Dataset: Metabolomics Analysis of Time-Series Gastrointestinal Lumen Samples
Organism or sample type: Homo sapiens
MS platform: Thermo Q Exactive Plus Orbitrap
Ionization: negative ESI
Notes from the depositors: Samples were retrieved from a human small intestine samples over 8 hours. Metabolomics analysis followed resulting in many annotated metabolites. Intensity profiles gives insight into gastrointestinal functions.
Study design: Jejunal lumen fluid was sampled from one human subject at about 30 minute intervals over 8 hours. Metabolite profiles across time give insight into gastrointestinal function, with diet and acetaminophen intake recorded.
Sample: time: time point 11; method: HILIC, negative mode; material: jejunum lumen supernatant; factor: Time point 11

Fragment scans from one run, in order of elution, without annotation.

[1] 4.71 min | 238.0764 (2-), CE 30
m/z 238.076 (999); m/z 96.958 (760); m/z 379.194 (169); m/z 194.080 (23); m/z 380.197 (20); m/z 83.510 (16); m/z 70.366 (16)

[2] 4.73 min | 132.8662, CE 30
m/z 132.866 (999); m/z 128.749 (11)

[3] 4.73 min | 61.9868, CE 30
m/z 61.987 (999)

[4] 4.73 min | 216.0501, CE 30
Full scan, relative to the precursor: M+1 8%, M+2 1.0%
m/z 216.050 (999); m/z 54.011 (9); m/z 54.014 (5)

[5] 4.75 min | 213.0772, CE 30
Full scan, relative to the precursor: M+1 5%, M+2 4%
m/z 213.077 (999); m/z 64.969 (137); m/z 149.115 (100); m/z 147.100 (40); m/z 63.961 (38); m/z 197.991 (17); m/z 93.052 (13); m/z 141.000 (12); m/z 68.882 (11); m/z 142.003 (10)

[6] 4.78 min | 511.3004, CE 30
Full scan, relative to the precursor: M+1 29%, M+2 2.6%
m/z 61.987 (999); m/z 448.308 (52)

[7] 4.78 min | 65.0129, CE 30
m/z 65.013 (999); m/z 50.606 (11); m/z 60.219 (10); m/z 62.886 (10); m/z 50.902 (8); m/z 50.070 (8)

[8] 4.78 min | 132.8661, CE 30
m/z 132.866 (999); m/z 54.056 (13); m/z 81.654 (12); m/z 86.083 (12)

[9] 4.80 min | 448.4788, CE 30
m/z 74.023 (999); m/z 386.305 (80)

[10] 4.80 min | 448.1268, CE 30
m/z 74.023 (999); m/z 386.305 (70); m/z 112.073 (30)

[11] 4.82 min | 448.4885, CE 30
m/z 74.023 (999); m/z 386.305 (78); m/z 112.073 (24)

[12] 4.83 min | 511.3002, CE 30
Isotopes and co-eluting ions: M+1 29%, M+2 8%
m/z 61.987 (999); m/z 448.304 (67)

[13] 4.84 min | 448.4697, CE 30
m/z 74.023 (999); m/z 386.305 (79); m/z 112.073 (26)

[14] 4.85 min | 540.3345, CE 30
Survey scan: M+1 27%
m/z 540.335 (999); m/z 60.036 (31); m/z 135.080 (10); m/z 157.106 (9)

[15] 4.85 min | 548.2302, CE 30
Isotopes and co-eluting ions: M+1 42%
m/z 548.229 (999); m/z 115.919 (286); m/z 156.922 (245); m/z 99.924 (201); m/z 116.928 (63); m/z 504.216 (60); m/z 512.213 (45); m/z 541.754 (42); m/z 202.074 (42); m/z 229.114 (42)

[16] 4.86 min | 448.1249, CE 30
m/z 74.023 (999); m/z 386.304 (62); m/z 112.073 (31)

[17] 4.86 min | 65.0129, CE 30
m/z 65.013 (999); m/z 50.036 (15); m/z 57.175 (13); m/z 50.943 (12)

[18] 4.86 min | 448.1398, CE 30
m/z 74.023 (999); m/z 386.305 (64); m/z 112.073 (29)

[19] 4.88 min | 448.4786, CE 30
m/z 74.023 (999); m/z 386.305 (68); m/z 112.073 (38)

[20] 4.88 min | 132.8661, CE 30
m/z 132.866 (999); m/z 53.696 (37); m/z 88.191 (36); m/z 124.772 (36)

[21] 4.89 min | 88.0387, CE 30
m/z 88.039 (999); m/z 71.873 (109); m/z 85.139 (103); m/z 51.501 (102); m/z 70.053 (100); m/z 57.601 (95); m/z 58.897 (91)

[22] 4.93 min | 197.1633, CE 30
m/z 126.646 (999); m/z 133.608 (887); m/z 104.746 (875); m/z 146.529 (847); m/z 55.808 (788); m/z 55.915 (748)

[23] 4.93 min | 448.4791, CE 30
m/z 74.023 (999); m/z 404.315 (71); m/z 402.301 (32); m/z 112.073 (31)

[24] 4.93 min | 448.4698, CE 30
m/z 74.023 (999); m/z 404.316 (65); m/z 112.073 (35); m/z 402.301 (29)

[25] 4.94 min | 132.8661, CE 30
m/z 132.866 (999); m/z 65.403 (25); m/z 93.969 (24); m/z 63.890 (23); m/z 52.702 (22); m/z 58.250 (21)

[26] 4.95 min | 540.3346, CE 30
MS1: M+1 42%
m/z 540.335 (999); m/z 60.037 (23); m/z 60.039 (13); m/z 483.497 (11); m/z 296.074 (11)

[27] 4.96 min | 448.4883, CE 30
m/z 74.023 (999); m/z 404.316 (83); m/z 402.301 (40); m/z 112.073 (28)

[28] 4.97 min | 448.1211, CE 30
m/z 74.023 (999); m/z 404.315 (77); m/z 402.301 (38); m/z 112.073 (35)

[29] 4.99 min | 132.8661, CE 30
m/z 132.866 (999); m/z 80.923 (19); m/z 53.628 (15); m/z 50.856 (14); m/z 69.025 (13); m/z 70.744 (13)

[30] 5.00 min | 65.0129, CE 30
m/z 65.013 (999); m/z 64.944 (16)

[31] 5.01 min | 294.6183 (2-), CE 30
m/z 294.618 (999); m/z 360.221 (307); m/z 79.956 (253); m/z 229.016 (110); m/z 149.059 (68); m/z 361.226 (20); m/z 165.054 (12); m/z 360.271 (11); m/z 213.531 (10); m/z 139.273 (9)

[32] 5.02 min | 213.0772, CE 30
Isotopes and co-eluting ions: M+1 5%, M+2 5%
m/z 213.077 (999); m/z 64.969 (114); m/z 149.115 (88); m/z 147.099 (45); m/z 63.961 (43); m/z 197.990 (39); m/z 148.112 (12); m/z 141.000 (11); m/z 157.014 (11); m/z 92.049 (11)

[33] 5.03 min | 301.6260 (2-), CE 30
m/z 301.626 (999); m/z 79.956 (599); m/z 360.220 (525); m/z 243.031 (57); m/z 523.301 (20); m/z 328.211 (17); m/z 104.626 (16); m/z 138.031 (15); m/z 111.688 (14); m/z 93.986 (14)

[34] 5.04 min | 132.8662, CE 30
m/z 132.866 (999); m/z 94.636 (11); m/z 55.763 (11); m/z 55.042 (10)

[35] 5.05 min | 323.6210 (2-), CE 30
m/z 293.611 (999); m/z 323.620 (152); m/z 294.113 (135); m/z 96.958 (57)

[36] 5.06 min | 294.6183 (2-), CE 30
m/z 294.618 (999); m/z 360.220 (385); m/z 79.956 (280); m/z 229.016 (164); m/z 149.059 (72); m/z 199.591 (21); m/z 199.574 (16); m/z 73.653 (12); m/z 568.800 (12); m/z 123.077 (12)

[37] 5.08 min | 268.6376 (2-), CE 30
m/z 268.637 (999); m/z 74.023 (693); m/z 463.249 (519); m/z 226.052 (59); m/z 243.618 (51); m/z 169.034 (49); m/z 300.665 (46); m/z 92.069 (43); m/z 91.547 (41)

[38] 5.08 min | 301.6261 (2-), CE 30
m/z 301.626 (999); m/z 79.956 (619); m/z 360.220 (501); m/z 361.225 (50); m/z 163.075 (29); m/z 243.031 (24); m/z 202.431 (24); m/z 235.967 (15); m/z 597.582 (14); m/z 133.567 (14)

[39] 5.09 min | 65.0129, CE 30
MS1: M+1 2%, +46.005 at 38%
m/z 65.013 (999); m/z 53.036 (11)

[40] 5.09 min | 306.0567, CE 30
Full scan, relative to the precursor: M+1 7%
m/z 61.987 (999); m/z 174.925 (35); m/z 62.729 (34); m/z 57.062 (30); m/z 130.589 (29)

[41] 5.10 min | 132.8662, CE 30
m/z 132.866 (999); m/z 90.487 (11)

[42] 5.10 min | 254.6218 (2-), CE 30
m/z 74.023 (999); m/z 254.622 (693); m/z 435.220 (470); m/z 96.958 (425); m/z 436.219 (70)

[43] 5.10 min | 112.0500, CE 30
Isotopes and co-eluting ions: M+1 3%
m/z 112.050 (999); m/z 112.013 (12)

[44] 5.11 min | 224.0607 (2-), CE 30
m/z 224.060 (999); m/z 96.958 (443); m/z 351.162 (270); m/z 108.044 (248); m/z 100.002 (214); m/z 352.165 (45); m/z 180.065 (42); m/z 123.043 (37); m/z 115.002 (33); m/z 89.476 (24)

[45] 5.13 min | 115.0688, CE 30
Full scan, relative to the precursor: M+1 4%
m/z 115.069 (999); m/z 104.936 (9)

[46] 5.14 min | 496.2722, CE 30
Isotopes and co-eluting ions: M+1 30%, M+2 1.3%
m/z 496.272 (999); m/z 249.043 (10); m/z 479.830 (9); m/z 204.237 (9); m/z 358.381 (8); m/z 341.849 (8); m/z 175.973 (7)

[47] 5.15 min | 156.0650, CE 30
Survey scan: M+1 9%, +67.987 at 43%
m/z 156.065 (999); m/z 92.049 (46); m/z 99.988 (24)

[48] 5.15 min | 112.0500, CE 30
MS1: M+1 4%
m/z 112.050 (999); m/z 69.008 (6)

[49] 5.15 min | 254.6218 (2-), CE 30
m/z 74.023 (999); m/z 254.622 (845); m/z 435.219 (456); m/z 96.958 (431); m/z 436.222 (78); m/z 393.209 (30)

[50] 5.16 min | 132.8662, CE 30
m/z 132.866 (999); m/z 113.163 (22); m/z 50.713 (21); m/z 131.053 (19); m/z 58.044 (19); m/z 97.833 (18)

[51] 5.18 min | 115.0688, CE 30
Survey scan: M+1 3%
m/z 115.069 (999); m/z 57.058 (38)

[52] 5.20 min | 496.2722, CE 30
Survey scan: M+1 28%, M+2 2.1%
m/z 496.272 (999); m/z 124.064 (11); m/z 124.076 (6)

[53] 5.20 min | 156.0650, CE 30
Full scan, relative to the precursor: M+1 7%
m/z 156.065 (999); m/z 108.020 (12); m/z 68.889 (12)

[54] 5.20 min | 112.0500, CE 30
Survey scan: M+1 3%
m/z 112.050 (999); m/z 68.948 (60); m/z 93.722 (54); m/z 75.857 (45)

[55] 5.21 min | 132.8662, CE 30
m/z 132.866 (999); m/z 85.842 (10); m/z 52.014 (10); m/z 84.958 (8)

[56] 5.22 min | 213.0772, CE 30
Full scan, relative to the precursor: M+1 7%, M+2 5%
m/z 213.077 (999); m/z 64.969 (125); m/z 149.115 (82); m/z 147.099 (48); m/z 63.961 (45); m/z 92.049 (13); m/z 65.968 (13); m/z 197.991 (12); m/z 196.204 (11); m/z 150.030 (11)

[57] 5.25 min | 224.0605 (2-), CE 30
m/z 224.061 (999); m/z 96.958 (861); m/z 351.162 (226); m/z 352.166 (44)

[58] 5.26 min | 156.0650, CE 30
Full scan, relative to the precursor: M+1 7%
m/z 156.065 (999); m/z 112.039 (44); m/z 98.023 (22); m/z 119.833 (21)

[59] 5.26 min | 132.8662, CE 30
m/z 132.866 (999); m/z 96.836 (11); m/z 96.802 (11); m/z 58.140 (10); m/z 101.108 (8)

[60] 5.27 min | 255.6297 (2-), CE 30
m/z 255.629 (999); m/z 74.023 (860); m/z 437.236 (494); m/z 96.959 (227); m/z 219.844 (201); m/z 200.755 (64); m/z 438.237 (51); m/z 183.182 (42); m/z 238.170 (32); m/z 92.235 (32)

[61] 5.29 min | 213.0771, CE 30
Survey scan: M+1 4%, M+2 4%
m/z 213.077 (999); m/z 64.969 (120); m/z 149.115 (70); m/z 63.961 (60); m/z 147.099 (55); m/z 177.902 (20); m/z 142.003 (16); m/z 93.052 (14); m/z 92.049 (11); m/z 140.999 (10)

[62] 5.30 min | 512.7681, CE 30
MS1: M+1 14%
m/z 432.310 (999); m/z 74.023 (509); m/z 433.313 (477); m/z 96.958 (275); m/z 56.918 (34); m/z 388.320 (25)

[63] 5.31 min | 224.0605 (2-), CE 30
m/z 224.061 (999); m/z 96.958 (784); m/z 351.162 (238); m/z 201.210 (24)

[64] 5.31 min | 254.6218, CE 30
m/z 74.023 (999); m/z 96.958 (364); m/z 199.920 (69); m/z 177.096 (37); m/z 166.969 (35); m/z 203.235 (35); m/z 114.993 (31)

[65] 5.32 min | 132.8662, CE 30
m/z 132.866 (999); m/z 64.523 (11); m/z 64.256 (10)

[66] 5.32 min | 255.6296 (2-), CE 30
m/z 255.630 (999); m/z 74.023 (749); m/z 437.235 (425); m/z 96.959 (159); m/z 438.237 (75); m/z 395.224 (22); m/z 219.844 (18); m/z 313.147 (16)

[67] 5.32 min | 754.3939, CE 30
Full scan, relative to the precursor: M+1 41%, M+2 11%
m/z 512.266 (999); m/z 432.310 (433); m/z 96.959 (73); m/z 74.023 (72); m/z 56.918 (26)

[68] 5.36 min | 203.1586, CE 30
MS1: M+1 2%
m/z 72.343 (999); m/z 65.575 (948); m/z 148.259 (934); m/z 127.495 (888); m/z 121.159 (887); m/z 74.365 (853); m/z 73.631 (849); m/z 134.969 (846); m/z 84.188 (806)

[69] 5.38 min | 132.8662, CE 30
m/z 132.866 (999); m/z 52.599 (14); m/z 130.034 (14); m/z 122.852 (14)

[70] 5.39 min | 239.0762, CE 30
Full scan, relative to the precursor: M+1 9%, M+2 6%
m/z 219.066 (999); m/z 216.113 (916); m/z 174.920 (776); m/z 52.998 (740)

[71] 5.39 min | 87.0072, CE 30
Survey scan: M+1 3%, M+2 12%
m/z 87.007 (999); m/z 83.332 (724); m/z 59.548 (701)

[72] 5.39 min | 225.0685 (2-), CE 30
m/z 225.069 (999); m/z 96.959 (320); m/z 353.178 (202); m/z 201.190 (30); m/z 354.181 (21); m/z 116.056 (18); m/z 94.000 (17); m/z 286.958 (16); m/z 63.807 (16); m/z 287.895 (15)

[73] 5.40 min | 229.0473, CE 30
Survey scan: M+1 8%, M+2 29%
m/z 200.495 (999); m/z 123.414 (625); m/z 135.657 (576); m/z 90.918 (546); m/z 50.665 (504)

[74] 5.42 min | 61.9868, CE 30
m/z 61.987 (999)

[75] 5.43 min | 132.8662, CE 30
m/z 132.866 (999); m/z 90.048 (8); m/z 72.991 (8)

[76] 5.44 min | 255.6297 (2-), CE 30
m/z 255.630 (999); m/z 74.023 (824); m/z 437.235 (442); m/z 145.060 (195); m/z 96.958 (167); m/z 438.240 (90); m/z 212.055 (82); m/z 108.044 (42); m/z 298.586 (21); m/z 215.296 (21)

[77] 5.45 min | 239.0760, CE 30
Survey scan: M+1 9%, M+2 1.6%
m/z 219.067 (999); m/z 67.674 (195); m/z 182.996 (186); m/z 64.108 (179); m/z 84.161 (177); m/z 126.285 (176); m/z 139.275 (176); m/z 78.927 (174); m/z 75.493 (168); m/z 62.520 (166)

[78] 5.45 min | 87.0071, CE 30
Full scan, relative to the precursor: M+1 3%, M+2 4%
m/z 87.007 (999); m/z 60.868 (137)

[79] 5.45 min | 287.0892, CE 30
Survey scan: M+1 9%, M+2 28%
m/z 131.033 (999); m/z 199.506 (972); m/z 76.733 (262); m/z 169.497 (229); m/z 71.852 (212); m/z 73.307 (212); m/z 162.794 (209); m/z 59.108 (209)

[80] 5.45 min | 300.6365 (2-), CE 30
m/z 300.636 (999); m/z 96.958 (41); m/z 285.612 (18); m/z 504.314 (14); m/z 75.157 (13); m/z 79.956 (9); m/z 75.162 (6); m/z 124.006 (5)

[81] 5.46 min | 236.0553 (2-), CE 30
m/z 192.065 (999); m/z 236.055 (398); m/z 122.023 (21)

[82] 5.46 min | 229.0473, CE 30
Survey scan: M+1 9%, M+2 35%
m/z 198.900 (999); m/z 198.881 (685); m/z 97.064 (647); m/z 115.049 (400); m/z 100.887 (364); m/z 85.106 (363)

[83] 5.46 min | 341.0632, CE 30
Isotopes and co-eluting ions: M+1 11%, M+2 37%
m/z 297.124 (999); m/z 305.087 (909); m/z 89.023 (781); m/z 120.015 (726); m/z 129.914 (682)

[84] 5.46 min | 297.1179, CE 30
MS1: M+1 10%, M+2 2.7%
m/z 199.980 (999); m/z 251.113 (438); m/z 165.881 (279)

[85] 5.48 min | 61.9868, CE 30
m/z 61.987 (999)

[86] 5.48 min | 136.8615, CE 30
m/z 136.861 (999); m/z 103.715 (20); m/z 55.619 (17); m/z 110.509 (17)

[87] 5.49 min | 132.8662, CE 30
m/z 132.866 (999); m/z 132.891 (9)

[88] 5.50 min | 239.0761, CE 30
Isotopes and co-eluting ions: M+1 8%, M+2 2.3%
m/z 197.388 (999); m/z 197.365 (722); m/z 91.163 (289); m/z 88.394 (246); m/z 141.407 (241); m/z 63.200 (234); m/z 235.554 (232); m/z 136.668 (230); m/z 121.380 (209)

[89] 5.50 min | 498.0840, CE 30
m/z 498.288 (999); m/z 498.115 (7); m/z 498.464 (6); m/z 498.506 (6); m/z 498.424 (6)

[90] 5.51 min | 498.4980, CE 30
m/z 197.149 (999)

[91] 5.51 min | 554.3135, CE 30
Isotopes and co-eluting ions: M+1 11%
m/z 554.313 (999); m/z 120.098 (30); m/z 100.858 (27); m/z 53.152 (25)

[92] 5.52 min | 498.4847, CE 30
m/z 498.288 (999); m/z 498.114 (8); m/z 498.510 (6); m/z 498.461 (6)

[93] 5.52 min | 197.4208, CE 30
m/z 67.277 (999); m/z 91.975 (931); m/z 77.847 (908)

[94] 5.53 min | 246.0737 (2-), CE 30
m/z 246.074 (999); m/z 96.958 (703); m/z 395.188 (137); m/z 200.621 (42); m/z 173.417 (27); m/z 232.160 (23); m/z 112.147 (23); m/z 161.484 (20); m/z 62.029 (20); m/z 52.552 (20)

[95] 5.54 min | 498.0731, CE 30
m/z 55.365 (999); m/z 55.368 (305); m/z 124.568 (295)

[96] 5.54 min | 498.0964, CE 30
m/z 55.365 (999); m/z 55.368 (380)

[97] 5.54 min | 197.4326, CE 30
m/z 136.363 (999); m/z 76.948 (856); m/z 93.406 (854); m/z 68.226 (840); m/z 111.588 (817); m/z 106.329 (795)

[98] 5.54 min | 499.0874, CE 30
m/z 124.831 (999)

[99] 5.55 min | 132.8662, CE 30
m/z 132.866 (999); m/z 69.666 (14); m/z 85.302 (14)

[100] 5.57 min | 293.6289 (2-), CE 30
m/z 293.629 (999); m/z 96.958 (28); m/z 490.298 (10); m/z 73.406 (8); m/z 79.956 (7); m/z 73.410 (7); m/z 442.729 (6)
